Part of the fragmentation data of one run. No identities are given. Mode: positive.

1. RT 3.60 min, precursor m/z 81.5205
```text
[76.501, 15]
[76.515, 69]
[79.018, 100]
[79.519, 12]
```

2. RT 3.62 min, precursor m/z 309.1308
```text
[109.104, 12]
[123.076, 13]
[123.117, 16]
[124.041, 13]
[174.899, 10]
[223.128, 12]
[224.117, 13]
[307.148, 18]
[307.189, 16]
[309.130, 100]
```

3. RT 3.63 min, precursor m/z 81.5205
```text
[76.514, 41]
[79.018, 100]
```

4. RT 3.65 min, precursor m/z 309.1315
```text
[111.043, 10]
[120.995, 11]
[137.006, 10]
[163.080, 10]
[167.049, 9]
[207.039, 11]
[221.152, 10]
[254.065, 10]
[307.146, 15]
[309.130, 100]
```

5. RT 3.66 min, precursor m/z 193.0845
```text
[93.986, 72]
[119.049, 88]
[133.040, 74]
[135.967, 67]
[141.060, 89]
[158.060, 79]
[170.053, 81]
[170.975, 100]
[175.109, 79]
[193.084, 77]
```

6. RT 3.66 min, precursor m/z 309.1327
```text
[82.041, 12]
[85.030, 12]
[123.043, 20]
[125.984, 11]
[137.006, 19]
[196.034, 13]
[249.058, 13]
[263.064, 13]
[289.062, 13]
[309.133, 100]
```

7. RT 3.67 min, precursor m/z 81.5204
```text
[76.515, 46]
[77.016, 6]
[79.018, 100]
[79.447, 3]
```

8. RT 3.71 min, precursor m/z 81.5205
```text
[76.515, 69]
[76.634, 8]
[79.018, 100]
[79.515, 9]
[79.558, 4]
```

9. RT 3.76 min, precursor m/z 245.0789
```text
[110.071, 11]
[124.086, 20]
[153.113, 15]
[167.109, 20]
[169.084, 36]
[179.034, 16]
[218.062, 15]
[227.076, 15]
[228.015, 15]
[245.077, 100]
```

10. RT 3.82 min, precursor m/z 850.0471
```text
[175.992, 5]
[227.927, 6]
[245.940, 8]
[319.953, 4]
[471.964, 5]
[675.966, 6]
[808.003, 100]
[809.004, 16]
[810.016, 5]
[850.055, 10]
```

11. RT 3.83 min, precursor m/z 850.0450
```text
[236.969, 4]
[245.936, 11]
[248.914, 6]
[250.912, 4]
[431.950, 5]
[675.970, 9]
[808.001, 100]
[808.996, 20]
[809.995, 5]
[850.057, 20]
```

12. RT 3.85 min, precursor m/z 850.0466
```text
[98.976, 8]
[225.933, 10]
[227.928, 14]
[243.939, 7]
[246.920, 12]
[299.927, 7]
[675.978, 10]
[808.003, 100]
[809.011, 14]
[850.038, 9]
```

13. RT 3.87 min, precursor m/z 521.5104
```text
[149.097, 24]
[170.060, 28]
[229.916, 30]
[238.955, 28]
[247.934, 28]
[295.150, 30]
[442.486, 100]
[451.501, 33]
[498.499, 24]
[507.509, 30]
```

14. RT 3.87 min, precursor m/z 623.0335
```text
[139.008, 44]
[212.913, 52]
[228.911, 73]
[229.925, 49]
[243.943, 56]
[245.936, 55]
[393.965, 59]
[477.996, 46]
[540.009, 94]
[623.029, 100]
```

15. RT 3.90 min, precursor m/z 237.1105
```text
[108.082, 17]
[139.009, 13]
[171.034, 16]
[177.129, 13]
[179.066, 14]
[180.111, 13]
[191.000, 14]
[198.077, 15]
[201.167, 15]
[237.110, 100]
```

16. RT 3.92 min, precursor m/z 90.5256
```text
[77.998, 15]
[79.003, 8]
[79.017, 28]
[82.997, 8]
[87.005, 100]
[87.055, 4]
[88.004, 13]
[88.023, 24]
```

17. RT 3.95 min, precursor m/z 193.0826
```text
[97.063, 31]
[126.037, 17]
[127.038, 16]
[135.045, 100]
[152.966, 20]
[153.090, 16]
[162.092, 21]
[170.977, 16]
[181.902, 16]
[189.048, 21]
```

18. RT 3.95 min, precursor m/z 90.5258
```text
[77.999, 49]
[79.015, 16]
[82.997, 12]
[84.993, 19]
[87.004, 81]
[88.005, 18]
[88.023, 100]
```

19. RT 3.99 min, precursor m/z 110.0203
```text
[77.001, 3]
[77.998, 28]
[82.996, 15]
[83.997, 3]
[86.008, 4]
[86.982, 4]
[87.004, 100]
[88.004, 7]
[96.009, 23]
[99.015, 3]
```

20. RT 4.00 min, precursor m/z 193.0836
```text
[93.059, 45]
[97.990, 67]
[135.040, 100]
[136.127, 46]
[164.033, 54]
[169.995, 45]
[170.973, 70]
[171.041, 48]
[177.014, 46]
[178.988, 48]
```

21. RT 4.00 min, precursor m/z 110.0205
```text
[76.975, 3]
[77.998, 40]
[82.995, 6]
[87.004, 100]
[87.030, 4]
[88.019, 4]
[96.010, 31]
[97.009, 8]
[99.012, 20]
[105.014, 4]
```

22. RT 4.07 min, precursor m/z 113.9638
```text
[75.944, 9]
[91.022, 6]
[93.005, 7]
[95.026, 9]
[97.064, 8]
[99.949, 8]
[104.006, 6]
[104.030, 6]
[113.964, 100]
```

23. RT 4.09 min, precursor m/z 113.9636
```text
[83.050, 15]
[90.019, 17]
[91.022, 11]
[100.941, 21]
[103.013, 3]
[104.028, 10]
[113.965, 100]
```

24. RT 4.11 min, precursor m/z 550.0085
```text
[97.063, 18]
[99.045, 20]
[115.959, 100]
[123.080, 38]
[133.970, 33]
[139.015, 19]
[183.012, 19]
[229.922, 28]
[236.964, 20]
[526.995, 42]
```

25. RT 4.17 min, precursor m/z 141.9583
```text
[84.962, 85]
[88.015, 96]
[89.006, 91]
[97.967, 81]
[102.011, 91]
[110.058, 100]
[118.969, 70]
[126.966, 74]
[130.048, 89]
[131.975, 100]
```

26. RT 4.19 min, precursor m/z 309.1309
```text
[99.080, 10]
[135.042, 14]
[149.023, 9]
[163.074, 15]
[181.086, 10]
[193.944, 10]
[207.965, 9]
[235.155, 8]
[307.154, 9]
[309.134, 100]
```

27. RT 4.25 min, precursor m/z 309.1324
```text
[77.023, 15]
[113.060, 15]
[139.035, 14]
[166.053, 15]
[196.043, 14]
[203.117, 14]
[229.904, 13]
[250.149, 17]
[263.125, 14]
[309.130, 100]
```

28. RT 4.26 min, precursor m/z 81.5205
```text
[76.516, 54]
[79.018, 100]
[79.518, 6]
```

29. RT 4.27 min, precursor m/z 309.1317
```text
[95.085, 18]
[102.091, 20]
[123.117, 20]
[129.961, 13]
[150.101, 12]
[209.055, 12]
[209.071, 13]
[285.098, 15]
[294.214, 15]
[309.135, 100]
```

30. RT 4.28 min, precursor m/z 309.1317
```text
[99.042, 12]
[117.065, 13]
[123.044, 15]
[137.098, 12]
[143.093, 20]
[154.904, 12]
[195.099, 13]
[279.126, 14]
[307.185, 13]
[309.131, 100]
```

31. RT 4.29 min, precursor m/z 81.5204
```text
[76.515, 34]
[79.018, 100]
[79.518, 11]
```

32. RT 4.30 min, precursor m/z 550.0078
```text
[115.960, 100]
[116.956, 25]
[133.968, 29]
[247.933, 38]
[285.127, 25]
[297.929, 23]
[321.932, 23]
[336.965, 27]
[440.472, 23]
[499.004, 25]
```

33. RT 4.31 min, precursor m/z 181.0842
```text
[97.968, 46]
[113.963, 24]
[123.081, 30]
[129.048, 13]
[139.076, 16]
[141.960, 100]
[150.950, 12]
[159.970, 27]
[168.071, 15]
[181.087, 80]
```

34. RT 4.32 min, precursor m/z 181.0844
```text
[97.968, 43]
[112.953, 48]
[113.961, 65]
[123.082, 27]
[140.950, 27]
[141.959, 58]
[158.966, 37]
[159.971, 73]
[177.957, 37]
[181.083, 100]
```

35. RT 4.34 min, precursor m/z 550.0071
```text
[87.057, 21]
[113.962, 21]
[115.959, 100]
[133.963, 21]
[139.007, 41]
[181.091, 30]
[216.953, 22]
[311.094, 31]
[526.512, 21]
[527.017, 37]
```

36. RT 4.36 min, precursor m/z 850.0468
```text
[227.932, 8]
[228.911, 7]
[245.939, 6]
[246.918, 5]
[248.918, 9]
[431.950, 5]
[675.996, 11]
[808.003, 100]
[809.004, 20]
[850.044, 12]
```

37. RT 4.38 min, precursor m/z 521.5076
```text
[137.056, 20]
[348.979, 21]
[395.483, 24]
[419.216, 19]
[425.470, 20]
[442.487, 100]
[442.987, 26]
[498.495, 63]
[499.650, 25]
[507.495, 65]
```

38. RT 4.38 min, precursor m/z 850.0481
```text
[225.927, 8]
[232.925, 8]
[245.937, 9]
[247.933, 10]
[543.964, 8]
[675.982, 16]
[807.999, 100]
[808.075, 8]
[809.002, 13]
[850.040, 10]
```

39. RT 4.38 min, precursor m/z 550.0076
```text
[113.963, 24]
[115.072, 25]
[115.957, 100]
[123.084, 22]
[133.970, 72]
[167.937, 24]
[178.062, 28]
[202.943, 24]
[263.136, 25]
[269.106, 34]
```

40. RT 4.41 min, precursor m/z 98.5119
```text
[77.997, 20]
[79.021, 16]
[82.995, 23]
[86.980, 15]
[87.003, 100]
[88.004, 12]
[90.947, 8]
[95.008, 13]
[96.008, 75]
[97.010, 17]
```

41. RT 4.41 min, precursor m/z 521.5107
```text
[97.991, 22]
[123.042, 25]
[136.046, 21]
[317.098, 20]
[345.371, 22]
[386.472, 22]
[395.477, 23]
[442.487, 51]
[489.487, 24]
[498.488, 100]
```

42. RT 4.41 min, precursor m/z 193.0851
```text
[91.053, 33]
[126.091, 34]
[135.044, 100]
[151.008, 38]
[160.089, 34]
[170.051, 54]
[171.030, 56]
[178.061, 34]
[181.075, 51]
[184.958, 35]
```

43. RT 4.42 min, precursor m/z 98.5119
```text
[77.999, 33]
[81.938, 10]
[87.003, 100]
[88.004, 12]
[88.024, 22]
[90.944, 17]
[96.984, 21]
[97.001, 24]
```

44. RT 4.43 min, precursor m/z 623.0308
```text
[186.965, 33]
[212.919, 40]
[225.929, 29]
[227.924, 32]
[267.941, 29]
[351.960, 24]
[393.975, 54]
[475.992, 40]
[540.002, 32]
[623.032, 100]
```

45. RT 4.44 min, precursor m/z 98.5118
```text
[77.999, 11]
[82.998, 15]
[86.004, 4]
[87.003, 100]
[90.948, 7]
[95.011, 18]
[96.008, 33]
```

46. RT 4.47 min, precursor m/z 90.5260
```text
[77.997, 32]
[79.001, 7]
[79.016, 20]
[82.996, 7]
[87.004, 100]
[88.023, 46]
```

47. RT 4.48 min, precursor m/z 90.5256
```text
[78.000, 6]
[78.998, 6]
[79.017, 17]
[87.004, 100]
[88.003, 10]
[88.023, 45]
```

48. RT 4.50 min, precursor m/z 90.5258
```text
[77.999, 14]
[78.090, 2]
[78.988, 6]
[79.019, 11]
[82.018, 7]
[82.999, 5]
[87.004, 100]
[87.998, 2]
[88.022, 28]
[89.000, 6]
```

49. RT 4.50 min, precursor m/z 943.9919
```text
[198.913, 11]
[219.133, 13]
[270.087, 12]
[323.147, 13]
[375.230, 12]
[383.450, 14]
[436.020, 12]
[629.779, 12]
[689.599, 13]
[943.985, 100]
```

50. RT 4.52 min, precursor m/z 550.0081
```text
[115.960, 100]
[116.957, 22]
[123.080, 20]
[133.972, 30]
[179.068, 20]
[227.059, 21]
[237.108, 19]
[247.930, 36]
[331.079, 19]
[526.979, 19]
```

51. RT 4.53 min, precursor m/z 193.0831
```text
[115.072, 26]
[116.027, 29]
[121.093, 29]
[132.971, 29]
[135.043, 100]
[140.030, 30]
[148.114, 29]
[150.925, 27]
[176.151, 34]
[193.086, 91]
```

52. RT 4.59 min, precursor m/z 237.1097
```text
[81.067, 10]
[107.049, 11]
[116.997, 12]
[119.048, 15]
[136.031, 12]
[154.970, 11]
[186.969, 10]
[225.118, 12]
[227.844, 12]
[237.111, 100]
```

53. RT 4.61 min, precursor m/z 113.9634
```text
[90.002, 9]
[90.947, 23]
[94.996, 7]
[96.051, 7]
[97.030, 7]
[97.063, 10]
[100.944, 18]
[102.009, 9]
[111.977, 8]
[113.963, 100]
```

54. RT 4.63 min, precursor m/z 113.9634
```text
[81.996, 7]
[82.994, 8]
[87.095, 12]
[90.002, 7]
[90.948, 8]
[93.005, 12]
[100.942, 18]
[102.009, 9]
[107.846, 11]
[113.963, 100]
```

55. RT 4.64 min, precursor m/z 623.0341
```text
[165.943, 44]
[225.930, 60]
[227.924, 55]
[228.911, 45]
[287.946, 55]
[289.941, 62]
[393.974, 90]
[455.985, 50]
[475.994, 61]
[623.031, 100]
```

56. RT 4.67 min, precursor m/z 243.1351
```text
[115.074, 14]
[119.046, 12]
[152.017, 12]
[162.002, 13]
[189.953, 11]
[219.017, 19]
[226.179, 13]
[228.073, 12]
[241.132, 11]
[243.136, 100]
```

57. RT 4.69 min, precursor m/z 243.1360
```text
[83.087, 17]
[104.031, 12]
[123.013, 11]
[157.020, 29]
[158.017, 17]
[165.069, 12]
[221.010, 12]
[223.098, 11]
[239.179, 14]
[243.137, 100]
```

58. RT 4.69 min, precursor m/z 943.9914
```text
[115.074, 20]
[123.037, 19]
[159.063, 17]
[326.875, 24]
[365.169, 20]
[408.016, 19]
[414.454, 17]
[438.055, 17]
[456.224, 17]
[943.983, 100]
```

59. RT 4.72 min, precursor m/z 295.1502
```text
[109.100, 80]
[115.075, 100]
[117.997, 58]
[122.039, 56]
[125.057, 55]
[142.121, 61]
[146.062, 63]
[161.059, 66]
[183.143, 58]
[277.186, 79]
```

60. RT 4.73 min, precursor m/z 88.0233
```text
[77.992, 100]
[81.864, 33]
```

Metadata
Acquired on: maXis
Run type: blank
Method: maXis
Title: UCSF E lenta cultures of 30 isolates
